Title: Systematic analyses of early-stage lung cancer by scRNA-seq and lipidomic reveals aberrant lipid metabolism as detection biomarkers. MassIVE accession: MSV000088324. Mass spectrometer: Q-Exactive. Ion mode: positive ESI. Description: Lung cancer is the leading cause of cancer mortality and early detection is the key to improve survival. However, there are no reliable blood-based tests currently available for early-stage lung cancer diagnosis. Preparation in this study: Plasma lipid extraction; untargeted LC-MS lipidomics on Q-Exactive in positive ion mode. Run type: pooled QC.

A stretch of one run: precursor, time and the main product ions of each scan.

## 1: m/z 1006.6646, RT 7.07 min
strong (>30%): 709.3211 321.1351 219.1750 184.0740 163.1118 107.0500
medium (5-30%): 653.2576 377.1954 149.0597 86.0969

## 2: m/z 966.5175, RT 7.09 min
strong (>30%): 184.0739
medium (5-30%): 259.1703 125.0002 91.9294 86.0973
weak (<5%): 930.5583 531.1116 219.1015 203.1073 185.0788

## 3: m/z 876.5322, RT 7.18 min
strong (>30%): 184.0740
medium (5-30%): 876.5219 125.0006 91.9302 86.0973
weak (<5%): 676.6681 487.7779 449.4771 362.9505 73.0290

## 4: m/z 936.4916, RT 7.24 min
strong (>30%): 184.0739
medium (5-30%): 936.4850 125.0004 86.0971
weak (<5%): 576.5640 185.0777 104.1075 87.1004

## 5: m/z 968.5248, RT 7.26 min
strong (>30%): 184.0738
medium (5-30%): 125.0005 86.0973
weak (<5%): 952.7907 539.1171 259.1695 185.0775 126.9817 91.9313 71.0733

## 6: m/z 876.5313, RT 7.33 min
strong (>30%): 184.0739
medium (5-30%): 876.5265 185.0775 125.0003 91.9296 86.0972
weak (<5%): 567.8495 426.1486 104.1073 71.0736

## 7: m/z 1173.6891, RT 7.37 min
strong (>30%): 1173.6870
medium (5-30%): 219.1758 184.0745 91.9284
weak (<5%): 1169.4459 1146.7054 1145.6860 1129.5199 952.5328 895.4605

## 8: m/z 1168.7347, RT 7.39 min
strong (>30%): 259.1697
medium (5-30%): 260.1739 219.1020 203.1073 188.0837 163.0387 91.9298
weak (<5%): 924.2252 703.2697 219.1745

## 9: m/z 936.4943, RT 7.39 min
strong (>30%): 184.0739
medium (5-30%): 936.4941 125.0003 86.0972
weak (<5%): 924.7793 900.5142 859.3586 185.0779 91.9330 91.9282

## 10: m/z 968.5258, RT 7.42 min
strong (>30%): 184.0739
medium (5-30%): 125.0002 86.0973
weak (<5%): 953.6632 740.1276 494.9107 324.2142 259.1718 185.0761 98.9850

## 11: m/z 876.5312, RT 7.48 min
strong (>30%): 184.0738
medium (5-30%): 876.5294 125.0002 86.0972
weak (<5%): 840.5508 185.0771 104.1075 91.9304 71.0738

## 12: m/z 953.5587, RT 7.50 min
strong (>30%): 953.5521 184.0739
medium (5-30%): 125.0003 91.9290 86.0971
weak (<5%): 726.8818 448.6547 273.1606 185.0767

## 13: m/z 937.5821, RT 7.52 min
strong (>30%): 937.5848 184.0739
medium (5-30%): 259.1707 219.1739 125.0005 91.9322 86.0972
weak (<5%): 659.3936 203.1078 185.0791

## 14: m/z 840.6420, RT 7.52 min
strong (>30%): 227.2008
medium (5-30%): 840.6371 228.2045 184.0738 91.9312
weak (<5%): 301.9868 126.1529 109.1009 103.8732 59.0612

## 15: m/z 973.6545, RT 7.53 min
strong (>30%): 184.0738
medium (5-30%): 125.0004 91.9307 86.0972
weak (<5%): 437.9510 396.3530 201.2349 185.0761 99.8952 98.9851

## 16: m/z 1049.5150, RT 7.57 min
strong (>30%): 132.9054
medium (5-30%): 1049.5121 184.0741
weak (<5%): 91.9298 86.0972

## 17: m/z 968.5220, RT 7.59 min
strong (>30%): 184.0739
medium (5-30%): 968.5276 259.1697 125.0000 86.0973
weak (<5%): 503.8021 203.1068 185.0768 115.9631 104.1082

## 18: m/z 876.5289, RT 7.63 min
strong (>30%): 184.0739
medium (5-30%): 876.5302 125.0004 86.0972
weak (<5%): 185.0775 104.1080 71.0737

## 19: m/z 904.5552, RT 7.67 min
strong (>30%): 184.0740
medium (5-30%): 904.5535 125.0002 91.9305 86.0972
weak (<5%): 185.0775 178.1142 104.1081 103.9751

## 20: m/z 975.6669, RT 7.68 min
strong (>30%): 184.0740
medium (5-30%): 975.6622 125.0003 91.9301 86.0973
weak (<5%): 456.2050 335.6555 296.7901 185.0773 166.1220

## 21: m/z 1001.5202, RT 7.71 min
strong (>30%): 184.0739 84.9120
medium (5-30%): 1001.5187 86.0970
weak (<5%): 384.3806 379.3629 228.1672 125.0002 91.9339 91.9280

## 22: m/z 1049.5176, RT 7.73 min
strong (>30%): 184.0742 132.9054
medium (5-30%): 1049.5161 86.0970
weak (<5%): 774.5956 498.2775 382.9857 278.0617 125.0002 91.9322

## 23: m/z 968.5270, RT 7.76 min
strong (>30%): 184.0739
medium (5-30%): 968.5289 125.0004 91.9295 86.0973
weak (<5%): 259.1705 209.0013 186.2283 185.0775 71.0737

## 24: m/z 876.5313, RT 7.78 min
strong (>30%): 184.0739
medium (5-30%): 876.5295 125.0004 86.0972
weak (<5%): 185.0771 91.9301

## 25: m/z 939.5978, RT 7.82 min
strong (>30%): 939.6040 184.0739
medium (5-30%): 219.1743 125.0002 86.0972
weak (<5%): 257.0002 237.7790 185.0770 130.9923 91.9294

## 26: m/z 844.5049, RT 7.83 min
strong (>30%): 184.0739
medium (5-30%): 844.5013 125.0002 91.9344 91.9282 86.0972
weak (<5%): 807.4201 804.9874 308.3419 60.0816

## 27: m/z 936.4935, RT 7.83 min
strong (>30%): 184.0739
medium (5-30%): 936.4883 124.9998 91.9316 86.0972
weak (<5%): 450.0331 383.0509 219.1757 185.9513 185.0771

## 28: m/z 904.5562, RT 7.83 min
strong (>30%): 184.0739
medium (5-30%): 125.0002 91.9302 86.0971
weak (<5%): 904.5495 348.3824 299.3385 185.0777 110.1141 104.1076

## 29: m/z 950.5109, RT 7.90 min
strong (>30%): 184.0741
medium (5-30%): 950.5107 125.0004 91.9324 86.0972
weak (<5%): 770.6646 770.4881 317.8743 185.0769 118.8619

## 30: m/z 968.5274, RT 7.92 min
strong (>30%): 184.0739
medium (5-30%): 968.5223 125.0002 91.9321 86.0973
weak (<5%): 900.5062 641.9580 185.0780 104.1077 71.0739

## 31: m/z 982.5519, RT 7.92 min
strong (>30%): 184.0739
medium (5-30%): 982.5568 185.0773 125.0004 86.0972
weak (<5%): 583.6177 424.6761 355.0734 148.1581 91.9318

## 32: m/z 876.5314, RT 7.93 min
strong (>30%): 184.0739
medium (5-30%): 876.5303 125.0003 86.0972
weak (<5%): 185.0773 104.1074 98.9848 71.0738

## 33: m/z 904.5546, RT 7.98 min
strong (>30%): 184.0738
medium (5-30%): 185.0772 125.0008 91.9285 86.0972
weak (<5%): 391.0631 121.0789 104.1074 91.9340 71.0735

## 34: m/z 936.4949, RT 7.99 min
strong (>30%): 184.0739
medium (5-30%): 936.5005 125.0002 91.9319 86.0974
weak (<5%): 758.2743 451.0665 335.6527 185.0776 179.1079

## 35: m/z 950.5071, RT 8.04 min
strong (>30%): 184.0739
medium (5-30%): 950.5067 125.0003 86.0971
weak (<5%): 653.0850 424.5122 198.0897 186.0780 185.0775 91.9307

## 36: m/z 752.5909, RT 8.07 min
strong (>30%): 227.2009 102.1284
medium (5-30%): 752.5901 228.2049 91.9317
weak (<5%): 656.4901 223.9723 88.1127 63.9277 59.0612

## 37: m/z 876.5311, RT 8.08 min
strong (>30%): 184.0738
medium (5-30%): 876.5273 125.0003 86.0971
weak (<5%): 836.0420 185.0772 91.9287 71.0739

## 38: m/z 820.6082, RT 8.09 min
strong (>30%): 184.0739
medium (5-30%): 91.9294 86.0971
weak (<5%): 317.8948 238.0128 124.9999 89.0601 88.1125 59.0614

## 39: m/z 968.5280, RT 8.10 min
strong (>30%): 184.0739
medium (5-30%): 968.5314 185.0773 125.0004 86.0973
weak (<5%): 856.4819 519.6008 458.1495 259.1700 71.0736

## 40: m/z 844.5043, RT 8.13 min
strong (>30%): 184.0737
medium (5-30%): 844.5017 125.0002 91.9328 86.0971
weak (<5%): 773.3574 646.4102 487.3501 60.0816 59.0613

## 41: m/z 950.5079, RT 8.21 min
strong (>30%): 184.0739
medium (5-30%): 950.5075 125.0004 91.9304 86.0973
weak (<5%): 767.7112 455.8301 352.2932 185.0766 71.0736

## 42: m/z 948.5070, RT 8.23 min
strong (>30%): 184.0739
medium (5-30%): 948.5013 125.0002 86.0972
weak (<5%): 872.5849 475.8845 198.0892 185.0771 91.9311 71.0738

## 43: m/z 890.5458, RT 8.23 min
strong (>30%): 184.0739
medium (5-30%): 890.5380 124.9999 86.0969
weak (<5%): 849.3706 306.2039 274.1111 182.0646 91.9320 73.0290

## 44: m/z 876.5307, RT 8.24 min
strong (>30%): 184.0737
medium (5-30%): 876.5292 125.0004 91.9289 86.0972
weak (<5%): 514.2723 215.8015 94.0238 91.9352 71.0739

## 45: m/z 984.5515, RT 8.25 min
strong (>30%): 184.0739
medium (5-30%): 984.5538 185.0773 125.0003 91.9335 86.0972
weak (<5%): 664.4803 367.8601 91.9275 71.0738

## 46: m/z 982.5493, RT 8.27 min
strong (>30%): 184.0739
medium (5-30%): 982.5511 125.0004 91.9290 86.0971
weak (<5%): 551.7368 259.1707 236.7476 185.0773 71.0739

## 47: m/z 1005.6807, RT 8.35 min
strong (>30%): 184.0739 86.0972
medium (5-30%): 713.5297 125.0002 91.9311
weak (<5%): 967.5549 947.4578 265.8767 185.0774 146.9824

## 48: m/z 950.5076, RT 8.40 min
strong (>30%): 184.0738
medium (5-30%): 950.5044 185.0773 125.0003 91.9297 86.0972
weak (<5%): 914.5347 695.5147 198.0894 71.0739

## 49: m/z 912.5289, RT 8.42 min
strong (>30%): 912.5267 657.5065 184.0739 86.0972
medium (5-30%): 853.4520 658.5157 146.9820 125.0000 91.9301 71.0738

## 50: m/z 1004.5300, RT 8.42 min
strong (>30%): 1004.5233 713.5323 184.0739 86.0972
medium (5-30%): 968.5347 945.4490 712.5181 711.5168 146.9819 125.0005

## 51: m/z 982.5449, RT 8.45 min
strong (>30%): 184.0739
medium (5-30%): 982.5523 125.0003 86.0972
weak (<5%): 946.5261 259.1698 198.0900 185.0783 104.1075 71.0737

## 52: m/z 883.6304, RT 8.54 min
strong (>30%): 184.0739
medium (5-30%): 493.3510 413.2675 185.0778 125.0004 86.0972
weak (<5%): 494.3538 349.2348 327.2540 91.9295

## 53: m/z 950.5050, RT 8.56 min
strong (>30%): 184.0738
medium (5-30%): 950.5081 198.0896 125.0001 86.0972
weak (<5%): 914.5217 734.9832 185.0777 91.9342 91.9289

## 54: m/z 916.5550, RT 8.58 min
strong (>30%): 184.0739
medium (5-30%): 185.0769 125.0002 86.0972
weak (<5%): 916.5434 671.6929 469.3300 235.0603 190.0558 91.9328

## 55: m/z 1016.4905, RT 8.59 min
strong (>30%): 184.0737
medium (5-30%): 1016.4896 259.1698 125.0002 91.9340 91.9277 86.0971
weak (<5%): 260.1733 203.1073 198.0897

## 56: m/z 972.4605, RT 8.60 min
strong (>30%): 184.0739
medium (5-30%): 972.4673 185.0782 125.0004 86.0971
weak (<5%): 587.1338 390.3887 104.1076 91.9278

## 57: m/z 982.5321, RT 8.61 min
strong (>30%): 184.0739
medium (5-30%): 982.5402 125.0002 86.0972
weak (<5%): 946.5572 259.1690 198.0898 185.0774 98.9847 91.9313

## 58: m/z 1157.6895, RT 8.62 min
strong (>30%): 1157.6915
medium (5-30%): 1130.7035 1129.7015 219.1745 184.0746 91.9292
weak (<5%): 880.5250 277.8724 269.2017 91.9354

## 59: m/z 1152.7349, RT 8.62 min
strong (>30%): 259.1697 219.1020 163.0391
medium (5-30%): 1152.7192 260.1733 219.1746 203.1068 184.0738
weak (<5%): 967.5110 188.0833

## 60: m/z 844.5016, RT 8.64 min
strong (>30%): 184.0739
medium (5-30%): 844.4998 125.0003 91.9298 86.0972
weak (<5%): 680.1380 475.8319 75.9807 60.0816 59.0613
